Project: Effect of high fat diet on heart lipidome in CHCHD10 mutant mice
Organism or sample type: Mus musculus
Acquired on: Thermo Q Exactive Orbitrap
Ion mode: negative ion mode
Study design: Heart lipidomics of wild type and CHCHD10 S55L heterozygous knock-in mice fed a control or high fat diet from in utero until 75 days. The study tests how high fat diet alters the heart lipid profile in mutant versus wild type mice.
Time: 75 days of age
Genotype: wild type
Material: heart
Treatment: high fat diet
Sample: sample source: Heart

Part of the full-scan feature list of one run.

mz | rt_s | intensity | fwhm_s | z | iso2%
1553.0759 | 1112 | 2.6e5 | 5 | - | -
327.2327 | 1112 | 2.3e5 | 8 | - | -
231.9312 | 1112 | 2.2e5 | 10 | - | -
814.5972 | 1112 | 1.3e5 | 18 | - | -
936.5972 | 1113 | 3.4e5 | 9 | 1 | -
1524.0964 | 1113 | 1.2e5 | 8 | - | -
1580.0812 | 1115 | 4.6e5 | 5 | 1 | -
297.2430 | 1116 | 7.7e4 | 9 | - | -
875.5142 | 1117 | 2.4e5 | 9 | - | -
978.6263 | 1117 | 1.9e5 | 9 | - | -
1510.1204 | 1118 | 2.5e5 | 9 | - | -
202.5513 | 1118 | 1.9e5 | 7 | - | -
859.6176 | 1118 | 1.7e5 | 9 | - | -
1580.1494 | 1119 | 3.8e5 | 7 | - | -
960.5525 | 1119 | 3.0e5 | 13 | - | -
727.5331 | 1119 | 1.8e5 | 9 | - | -
1590.1679 | 1120 | 3.5e5 | 14 | 1 | -
207.9013 | 1120 | 3.3e5 | 10 | - | -
215.0096 | 1120 | 2.2e5 | 22 | - | -
1562.1428 | 1120 | 2.1e5 | 13 | 1 | 55
207.7759 | 1120 | 1.4e5 | 7 | - | -
299.2586 | 1120 | 5.7e4 | 13 | - | -
208.1521 | 1120 | 5.1e4 | 10 | - | -
914.5554 | 1121 | 3.7e5 | 13 | 1 | -
868.6059 | 1121 | 3.1e5 | 15 | - | -
811.5298 | 1121 | 1.7e5 | 14 | - | -
1035.5737 | 1121 | 1.5e5 | 11 | - | -
529.5330 | 1121 | 4.6e4 | 9 | - | -
882.5644 | 1123 | 2.6e5 | 10 | - | -
901.5880 | 1123 | 2.0e5 | 8 | - | -
1455.8756 | 1123 | 1.4e5 | 6 | - | -
961.5501 | 1123 | 1.4e5 | 7 | - | -
853.5786 | 1123 | 1.2e5 | 24 | - | -
1540.0743 | 1124 | 3.6e5 | 10 | 1 | -
795.5759 | 1124 | 2.4e5 | 7 | - | -
687.5436 | 1124 | 2.1e5 | 9 | 1 | -
1165.9884 | 1124 | 1.7e5 | 14 | - | -
710.5540 | 1124 | 1.2e5 | 13 | - | -
944.5762 | 1124 | 8.3e4 | 8 | - | -
966.5681 | 1125 | 2.4e5 | 11 | - | -
1277.8116 | 1125 | 2.2e5 | 7 | 1 | 34
850.5939 | 1125 | 1.0e5 | 9 | - | -
800.5590 | 1126 | 2.1e5 | 8 | - | -
1498.0645 | 1126 | 1.6e5 | 7 | 1 | -
890.5917 | 1126 | 1.5e5 | 7 | - | -
763.5485 | 1126 | 1.5e5 | 8 | - | -
701.5324 | 1126 | 1.2e5 | 6 | - | -
810.5708 | 1126 | 1.1e5 | 9 | - | -
971.6676 | 1126 | 8.9e4 | 6 | - | -
650.9492 | 1126 | 8.9e4 | 7 | - | -
1502.1159 | 1127 | 3.1e5 | 7 | 1 | 47
1560.1376 | 1127 | 2.9e5 | 5 | - | -
786.5453 | 1127 | 1.9e5 | 6 | 1 | -
809.5710 | 1127 | 9.0e4 | 5 | - | -
841.5766 | 1127 | 8.7e4 | 6 | - | -
833.5078 | 1127 | 7.0e4 | 5 | - | -
592.5282 | 1128 | 4.6e5 | 8 | 1 | -
784.5127 | 1128 | 2.8e5 | 6 | 1 | -
231.9312 | 1128 | 2.1e5 | 9 | - | -
842.5295 | 1128 | 1.7e5 | 5 | 1 | -
727.5493 | 1128 | 1.6e5 | 3 | - | -
1467.0588 | 1128 | 1.0e5 | 5 | - | -
326.1877 | 1128 | 3.5e4 | 6 | - | -
853.6467 | 1130 | 1.9e5 | 11 | - | -
954.6070 | 1130 | 1.8e5 | 6 | 1 | -
1542.0877 | 1131 | 4.8e5 | 8 | 1 | 55
851.5155 | 1131 | 3.5e5 | 5 | - | -
902.5127 | 1131 | 2.2e5 | 20 | - | -
634.8821 | 1131 | 1.2e5 | 5 | - | -
953.6226 | 1132 | 3.8e5 | 13 | - | -
1527.1203 | 1132 | 3.7e5 | 9 | 1 | -
780.5538 | 1132 | 3.4e5 | 9 | 1 | -
249.9778 | 1132 | 1.8e5 | 8 | - | -
864.5164 | 1133 | 3.9e5 | 15 | 1 | -
303.2326 | 1134 | 2.4e5 | 6 | - | -
216.2114 | 1134 | 1.7e5 | 9 | - | -
850.5013 | 1135 | 4.8e5 | 17 | - | -
220.1547 | 1135 | 8.2e4 | 11 | - | -
215.4637 | 1135 | 8.1e4 | 10 | - | -
860.5453 | 1136 | 3.4e5 | 13 | - | -
216.2168 | 1136 | 2.2e5 | 10 | - | -
215.4680 | 1136 | 1.0e5 | 11 | - | -
283.2637 | 1136 | 8.6e4 | 9 | - | -
953.4749 | 1138 | 3.0e5 | 16 | - | -
1505.0759 | 1138 | 1.8e5 | 8 | - | -
872.5764 | 1139 | 2.4e5 | 13 | - | -
950.6041 | 1139 | 1.9e5 | 9 | - | -
765.9647 | 1139 | 1.5e5 | 9 | - | -
577.5523 | 1139 | 7.7e4 | 8 | - | -
954.6253 | 1140 | 2.4e5 | 14 | - | -
821.5639 | 1140 | 1.7e5 | 10 | - | -
326.1875 | 1140 | 1.3e5 | 3 | - | -
765.5290 | 1140 | 1.1e5 | 16 | - | -
846.5761 | 1141 | 4.0e5 | 10 | - | -
796.5865 | 1141 | 2.7e5 | 7 | - | -
880.5359 | 1141 | 2.6e5 | 7 | - | -
1540.1317 | 1141 | 2.4e5 | 8 | 1 | -
834.6029 | 1141 | 2.0e5 | 9 | - | -
954.4780 | 1141 | 2.0e5 | 8 | - | -
822.6413 | 1141 | 1.8e5 | 7 | - | -
911.4683 | 1141 | 1.6e5 | 14 | - | -
851.5107 | 1142 | 3.2e5 | 15 | 1 | -
772.5938 | 1142 | 2.4e5 | 8 | 1 | -
861.5473 | 1142 | 1.9e5 | 11 | - | -
849.5804 | 1142 | 1.3e5 | 8 | - | -
912.5970 | 1142 | 1.3e5 | 5 | - | -
821.6397 | 1143 | 2.1e5 | 9 | - | -
824.4974 | 1143 | 1.3e5 | 7 | - | -
903.5163 | 1143 | 1.2e5 | 7 | - | -
873.6006 | 1144 | 3.8e5 | 9 | 1 | -
821.5975 | 1144 | 2.3e5 | 8 | - | -
852.5772 | 1144 | 1.6e5 | 8 | - | -
906.5839 | 1144 | 1.3e5 | 6 | - | -
309.1706 | 1144 | 3.5e4 | 5 | - | -
1233.7348 | 1146 | 2.9e5 | 8 | 1 | 33
848.5826 | 1146 | 2.4e5 | 10 | - | -
922.5811 | 1146 | 2.3e5 | 8 | - | -
771.5693 | 1146 | 2.1e5 | 6 | - | -
1533.0719 | 1146 | 1.4e5 | 5 | - | -
249.9779 | 1146 | 1.2e5 | 6 | - | -
1585.9385 | 1146 | 9.2e4 | 5 | - | -
709.5520 | 1146 | 7.9e4 | 7 | - | -
1555.1515 | 1147 | 2.9e5 | 7 | 1 | -
894.6213 | 1147 | 2.2e5 | 5 | - | -
1529.1322 | 1147 | 1.7e5 | 6 | - | -
878.5176 | 1147 | 9.2e4 | 5 | - | -
873.6707 | 1148 | 2.9e5 | 13 | - | -
827.5128 | 1148 | 1.9e5 | 14 | - | -
840.5132 | 1148 | 1.6e5 | 7 | - | -
815.6004 | 1148 | 1.3e5 | 6 | - | -
929.6236 | 1148 | 1.0e5 | 6 | - | -
1541.0722 | 1149 | 3.5e5 | 11 | - | -
826.4995 | 1149 | 2.1e5 | 9 | - | -
872.4972 | 1149 | 1.5e5 | 6 | - | -
929.4754 | 1149 | 1.2e5 | 6 | - | -
1503.1154 | 1149 | 1.0e5 | 5 | - | -
1578.1244 | 1150 | 2.8e5 | 6 | - | -
868.5488 | 1150 | 1.7e5 | 7 | - | -
650.4980 | 1151 | 4.8e5 | 9 | 1 | -
572.4826 | 1151 | 4.5e5 | 10 | 1 | 34
1494.0912 | 1151 | 4.1e5 | 7 | 1 | 54
536.5037 | 1151 | 3.1e5 | 7 | - | -
776.1243 | 1151 | 1.8e5 | 7 | 2 | -
911.5214 | 1151 | 1.5e5 | 14 | - | -
210.3830 | 1151 | 1.2e5 | 9 | - | -
1560.1346 | 1153 | 4.0e5 | 10 | 1 | 56
1576.1138 | 1153 | 3.9e5 | 9 | - | -
1540.0732 | 1153 | 3.1e5 | 9 | - | -
961.4787 | 1153 | 2.9e5 | 13 | 1 | -
592.5294 | 1153 | 2.7e5 | 21 | 1 | -
874.4718 | 1153 | 2.5e5 | 8 | - | -
872.5204 | 1153 | 1.9e5 | 9 | - | -
210.3880 | 1153 | 1.4e5 | 9 | - | -
327.2331 | 1153 | 7.6e4 | 11 | - | -
818.5320 | 1154 | 4.2e5 | 14 | 1 | -
858.5071 | 1154 | 4.2e5 | 10 | - | -
961.6257 | 1154 | 4.1e5 | 11 | 1 | -
712.5276 | 1154 | 4.0e5 | 11 | 1 | -
904.5061 | 1154 | 3.8e5 | 11 | 1 | -
773.9836 | 1154 | 3.6e5 | 7 | - | -
866.5893 | 1154 | 2.2e5 | 18 | - | -
1584.1364 | 1154 | 2.0e5 | 11 | 1 | -
209.6802 | 1154 | 6.0e4 | 9 | - | -
209.6763 | 1154 | 4.5e4 | 8 | - | -
1566.0880 | 1155 | 4.4e5 | 14 | - | -
840.5747 | 1155 | 2.2e5 | 11 | - | -
1559.9245 | 1155 | 1.4e5 | 6 | - | -
207.1386 | 1155 | 4.3e4 | 14 | - | -
473.2826 | 1156 | 1.7e5 | 8 | - | -
634.8805 | 1156 | 1.7e5 | 17 | - | -
1575.0802 | 1156 | 1.4e5 | 7 | - | -
1535.1106 | 1156 | 1.1e5 | 7 | - | -
859.5202 | 1157 | 4.6e5 | 15 | - | -
910.5225 | 1157 | 2.7e5 | 13 | - | -
459.3265 | 1157 | 4.0e4 | 5 | - | -
723.5160 | 1158 | 8.6e4 | 12 | - | -
1338.0722 | 1159 | 1.4e5 | 5 | - | -
966.5832 | 1159 | 1.3e5 | 5 | - | -
562.5206 | 1159 | 8.3e4 | 5 | - | -
301.1655 | 1159 | 7.3e4 | 6 | - | -
635.8811 | 1159 | 6.4e4 | 6 | - | -
598.4986 | 1161 | 2.7e5 | 7 | - | -
822.6026 | 1161 | 2.5e5 | 10 | 1 | -
676.5128 | 1161 | 1.9e5 | 7 | - | -
698.5133 | 1161 | 8.2e4 | 9 | - | -
872.5943 | 1162 | 4.7e5 | 8 | 1 | 49
1536.0979 | 1162 | 3.2e5 | 13 | 1 | 48
215.0100 | 1162 | 2.2e5 | 345 | - | -
1591.0869 | 1162 | 1.8e5 | 5 | 1 | -
1209.7359 | 1162 | 1.6e5 | 6 | - | -
1159.7194 | 1162 | 1.2e5 | 10 | - | -
220.6587 | 1162 | 8.0e4 | 6 | - | -
848.6222 | 1162 | 4.5e4 | 9 | - | -
667.5171 | 1163 | 7.7e4 | 16 | - | -
764.5246 | 1164 | 1.7e5 | 10 | - | -
940.4855 | 1164 | 1.2e5 | 10 | - | -
762.5091 | 1164 | 1.0e5 | 5 | - | -
924.5959 | 1164 | 9.7e4 | 12 | 1 | -
852.5777 | 1164 | 9.1e4 | 8 | - | -
297.2430 | 1164 | 8.5e4 | 7 | - | -
828.5745 | 1164 | 8.5e4 | 15 | - | -
481.3326 | 1164 | 8.1e4 | 7 | - | -
1583.0895 | 1164 | 4.6e4 | 8 | - | -
922.5141 | 1166 | 3.7e5 | 12 | 1 | -
1584.0988 | 1166 | 2.8e5 | 12 | 1 | -
1265.8104 | 1166 | 2.8e5 | 9 | 1 | 31
979.4873 | 1166 | 2.7e5 | 12 | 1 | -
1578.1485 | 1166 | 1.9e5 | 9 | 1 | -
984.5878 | 1166 | 8.6e4 | 9 | - | -
876.5167 | 1167 | 4.3e5 | 12 | - | -
675.4955 | 1167 | 2.7e5 | 14 | 1 | -
979.6380 | 1167 | 2.5e5 | 12 | 1 | -
838.5571 | 1167 | 1.4e5 | 15 | - | -
379.2683 | 1167 | 1.3e5 | 9 | - | -
997.5332 | 1167 | 1.1e5 | 7 | - | -
871.5846 | 1167 | 8.9e4 | 7 | - | -
340.2028 | 1167 | 8.6e4 | 9 | - | -
701.5101 | 1169 | 3.2e5 | 7 | 1 | 19
1281.8426 | 1169 | 2.8e5 | 8 | 1 | -
890.5339 | 1169 | 2.4e5 | 12 | 1 | -
236.1050 | 1169 | 1.3e5 | 9 | - | -
695.9943 | 1169 | 9.9e4 | 12 | - | -
831.5542 | 1169 | 7.8e4 | 7 | - | -
941.4903 | 1169 | 7.3e4 | 8 | - | -
673.4810 | 1169 | 6.3e4 | 6 | - | -
928.5322 | 1170 | 3.6e5 | 13 | 1 | -
756.5543 | 1170 | 2.4e5 | 13 | 1 | -
891.5976 | 1170 | 2.3e5 | 9 | 1 | -
850.5114 | 1170 | 1.9e5 | 13 | 1 | 61
858.5299 | 1170 | 1.4e5 | 12 | - | -
633.8850 | 1170 | 6.8e4 | 10 | - | -
829.5372 | 1170 | 6.7e4 | 5 | - | -
738.5444 | 1170 | 5.5e4 | 9 | - | -
730.5397 | 1171 | 3.8e5 | 13 | 1 | -
231.9315 | 1171 | 2.3e5 | 24 | - | -
664.3092 | 1171 | 9.2e4 | 6 | - | -
890.5912 | 1171 | 8.8e4 | 5 | - | -
1566.0865 | 1172 | 2.5e5 | 7 | 1 | -
249.9779 | 1172 | 1.4e5 | 20 | - | -
1494.0915 | 1172 | 1.3e5 | 7 | 1 | 63
808.5020 | 1172 | 1.3e5 | 6 | - | -
602.8926 | 1172 | 8.6e4 | 6 | - | -
765.5283 | 1172 | 7.5e4 | 6 | - | -
635.8809 | 1172 | 6.9e4 | 9 | - | -
1574.1246 | 1172 | 6.9e4 | 12 | - | -
1518.0909 | 1173 | 2.4e5 | 8 | 1 | -
880.5018 | 1173 | 2.2e5 | 7 | 1 | -
886.5192 | 1173 | 2.2e5 | 8 | 1 | -
894.6241 | 1173 | 2.2e5 | 9 | 1 | -
937.4793 | 1173 | 1.9e5 | 9 | 1 | -
650.9509 | 1173 | 8.9e4 | 13 | - | -
233.1543 | 1173 | 8.8e4 | 21 | - | -
632.8859 | 1173 | 6.5e4 | 7 | - | -
1580.1644 | 1174 | 4.0e5 | 14 | 1 | -
1526.0919 | 1174 | 3.4e5 | 8 | 1 | -
803.5817 | 1174 | 3.2e5 | 8 | - | -
1524.0751 | 1174 | 2.5e5 | 8 | 1 | -
839.5581 | 1174 | 1.8e5 | 14 | - | -
1207.7170 | 1174 | 1.7e5 | 6 | - | -
848.5201 | 1174 | 1.2e5 | 7 | - | -
942.5704 | 1174 | 1.0e5 | 6 | - | -
850.4699 | 1174 | 9.9e4 | 6 | - | -
1550.0942 | 1174 | 9.9e4 | 7 | 1 | -
755.5639 | 1174 | 8.5e4 | 13 | - | -
228.9165 | 1174 | 4.8e4 | 5 | - | -
1554.1397 | 1176 | 4.4e5 | 12 | 1 | 58
1452.0803 | 1176 | 2.6e5 | 6 | 1 | -
937.6304 | 1176 | 2.6e5 | 12 | 1 | -
962.6789 | 1176 | 2.1e5 | 9 | - | -
751.0895 | 1176 | 1.7e5 | 8 | 1 | -
736.5706 | 1176 | 1.6e5 | 8 | 1 | -
750.0191 | 1176 | 1.3e5 | 8 | - | -
228.9218 | 1176 | 4.3e4 | 9 | - | -
870.6223 | 1177 | 1.5e5 | 10 | - | -
798.5621 | 1177 | 1.4e5 | 7 | - | -
1537.1361 | 1177 | 1.2e5 | 6 | - | -
1381.8589 | 1179 | 3.1e5 | 9 | 1 | 52
1562.1523 | 1179 | 2.5e5 | 12 | 1 | -
962.5665 | 1179 | 2.2e5 | 13 | - | -
1488.1366 | 1179 | 1.7e5 | 8 | 1 | -
747.5700 | 1179 | 9.1e4 | 7 | - | -
208.6561 | 1179 | 3.5e4 | 8 | - | -
916.5708 | 1180 | 3.1e5 | 14 | 1 | -
884.5782 | 1180 | 1.8e5 | 13 | - | -
208.2798 | 1180 | 5.4e4 | 9 | - | -
208.1544 | 1181 | 4.0e5 | 10 | - | -
831.9713 | 1181 | 1.9e5 | 8 | 2 | -
208.4052 | 1181 | 1.8e5 | 12 | - | -
801.5632 | 1181 | 1.8e5 | 15 | - | -
973.6882 | 1181 | 1.7e5 | 10 | - | -
1355.8427 | 1182 | 4.8e5 | 12 | 1 | -
1535.1875 | 1182 | 3.1e5 | 8 | 1 | -
833.2294 | 1182 | 1.7e5 | 12 | - | -
1037.5876 | 1182 | 1.2e5 | 14 | - | -
729.5441 | 1182 | 1.1e5 | 6 | - | -
1551.1827 | 1182 | 9.2e4 | 9 | - | -
818.6363 | 1182 | 8.7e4 | 8 | - | -
271.2277 | 1182 | 4.0e4 | 8 | - | -
584.5269 | 1184 | 3.5e5 | 9 | - | -
963.5696 | 1184 | 1.6e5 | 9 | - | -
804.5541 | 1184 | 1.3e5 | 7 | - | -
1533.1740 | 1184 | 9.0e4 | 7 | - | -
200.9099 | 1184 | 8.7e4 | 9 | - | -
201.1608 | 1184 | 4.4e4 | 7 | - | -
1562.2585 | 1185 | 3.5e5 | 8 | 1 | 45
703.5499 | 1185 | 2.5e5 | 10 | 1 | -
888.6019 | 1185 | 1.1e5 | 16 | - | -
923.6471 | 1186 | 2.7e5 | 14 | 1 | -
968.5832 | 1186 | 2.1e5 | 14 | 1 | -
804.7104 | 1186 | 1.6e5 | 8 | - | -
1357.8466 | 1186 | 1.4e5 | 10 | - | -
746.5143 | 1186 | 1.2e5 | 17 | - | -
821.5886 | 1186 | 1.1e5 | 8 | - | -
1482.9065 | 1186 | 9.5e4 | 7 | - | -
601.5157 | 1186 | 9.2e4 | 6 | - | -
204.4839 | 1186 | 3.8e4 | 8 | - | -
1553.2001 | 1187 | 3.8e5 | 8 | 1 | -
872.6526 | 1187 | 1.2e5 | 15 | 1 | -
585.5292 | 1187 | 1.1e5 | 9 | - | -
892.6072 | 1187 | 9.0e4 | 12 | - | -
939.6047 | 1187 | 9.0e4 | 16 | - | -
821.5527 | 1187 | 7.6e4 | 12 | - | -
848.5964 | 1188 | 3.2e5 | 14 | - | -
1211.7504 | 1188 | 3.1e5 | 13 | 1 | 48
798.6008 | 1188 | 2.4e5 | 13 | - | -
1537.2028 | 1188 | 1.7e5 | 15 | - | -
1590.1516 | 1188 | 1.3e5 | 7 | - | -
822.6250 | 1188 | 1.0e5 | 9 | - | -
1166.9921 | 1188 | 6.3e4 | 36 | - | -
214.6588 | 1188 | 5.0e4 | 8 | - | -
1485.1751 | 1189 | 3.1e5 | 8 | 1 | 34
1515.1570 | 1189 | 3.0e5 | 9 | 1 | 21
1546.1206 | 1189 | 1.4e5 | 13 | 1 | 67
1483.9077 | 1189 | 1.1e5 | 9 | - | -
845.6328 | 1189 | 1.1e5 | 9 | - | -
878.5349 | 1189 | 1.0e5 | 14 | - | -
1579.2110 | 1189 | 9.9e4 | 7 | - | -
1478.0951 | 1189 | 9.7e4 | 6 | 1 | -
913.6312 | 1189 | 9.2e4 | 9 | - | -
942.5849 | 1189 | 8.3e4 | 10 | - | -
988.5810 | 1189 | 7.0e4 | 9 | - | -
1574.1518 | 1189 | 5.8e4 | 5 | - | -
857.5649 | 1191 | 1.4e5 | 12 | - | -
930.5482 | 1191 | 1.4e5 | 12 | 1 | -
916.6444 | 1191 | 8.0e4 | 8 | 1 | -
856.5510 | 1191 | 7.2e4 | 13 | - | -
1522.1225 | 1192 | 2.8e5 | 8 | 1 | 59
847.5647 | 1192 | 1.4e5 | 16 | - | -
249.9783 | 1192 | 1.3e5 | 174 | - | -
1512.1943 | 1192 | 1.3e5 | 10 | - | -
943.5996 | 1192 | 1.1e5 | 12 | 1 | -
799.6057 | 1192 | 9.7e4 | 6 | 1 | -
1235.7506 | 1192 | 6.6e4 | 14 | - | -
1507.1295 | 1192 | 6.4e4 | 7 | - | -
1543.1775 | 1192 | 6.2e4 | 7 | - | -
897.6335 | 1193 | 4.5e5 | 13 | 1 | 15
866.5914 | 1193 | 2.9e5 | 13 | 1 | -
879.5479 | 1193 | 1.9e5 | 13 | 1 | -
1454.0989 | 1193 | 1.9e5 | 7 | 1 | 41
769.6178 | 1193 | 1.7e5 | 13 | 1 | -
856.5063 | 1193 | 8.6e4 | 9 | 1 | -
235.9263 | 1193 | 7.9e4 | 159 | - | -
1480.1057 | 1193 | 6.8e4 | 6 | 1 | -
1476.0762 | 1193 | 5.0e4 | 3 | - | -
675.4969 | 1193 | 4.3e4 | 34 | - | -
613.5165 | 1194 | 3.9e5 | 9 | 1 | -
842.6296 | 1194 | 1.2e5 | 21 | 1 | -
586.4973 | 1194 | 1.1e5 | 8 | 1 | 20
784.5052 | 1194 | 8.5e4 | 7 | 1 | 24
1263.0740 | 1194 | 7.5e4 | 6 | - | -
722.6062 | 1194 | 7.3e4 | 6 | - | -
852.5270 | 1194 | 6.7e4 | 13 | - | -
853.5330 | 1194 | 6.6e4 | 13 | - | -
407.2819 | 1194 | 4.0e4 | 20 | - | -
865.5702 | 1194 | 3.8e4 | 12 | - | -
298.1564 | 1194 | 3.6e4 | 13 | - | -
811.5244 | 1195 | 3.6e5 | 9 | 1 | -
695.5046 | 1195 | 1.6e5 | 12 | 1 | -
862.5203 | 1195 | 1.4e5 | 8 | 1 | -
819.6162 | 1195 | 1.4e5 | 9 | - | -
994.5987 | 1195 | 1.2e5 | 13 | 1 | -
681.5290 | 1195 | 6.5e4 | 39 | - | -
535.5204 | 1195 | 6.3e4 | 12 | - | -
664.5146 | 1195 | 6.1e4 | 8 | - | -
1494.0914 | 1195 | 5.3e4 | 13 | 1 | -
984.5622 | 1195 | 5.3e4 | 6 | 1 | -
673.4820 | 1195 | 3.9e4 | 32 | - | -
930.5062 | 1195 | 3.8e4 | 5 | - | -
628.5530 | 1196 | 3.5e5 | 10 | 1 | 13
1279.8270 | 1196 | 3.3e5 | 9 | 1 | 33
890.6306 | 1196 | 1.6e5 | 7 | 1 | -
896.6404 | 1196 | 1.4e5 | 9 | - | -
914.6265 | 1196 | 8.2e4 | 13 | 1 | -
625.5536 | 1196 | 4.4e4 | 7 | - | -
879.5091 | 1196 | 4.1e4 | 7 | 1 | -
455.0143 | 1196 | 3.5e4 | 7 | - | -
1011.5856 | 1196 | 3.3e4 | 8 | - | -
866.6294 | 1197 | 3.4e5 | 21 | 1 | -
645.5428 | 1197 | 3.0e5 | 11 | 1 | -
842.5333 | 1197 | 2.9e5 | 27 | - | -
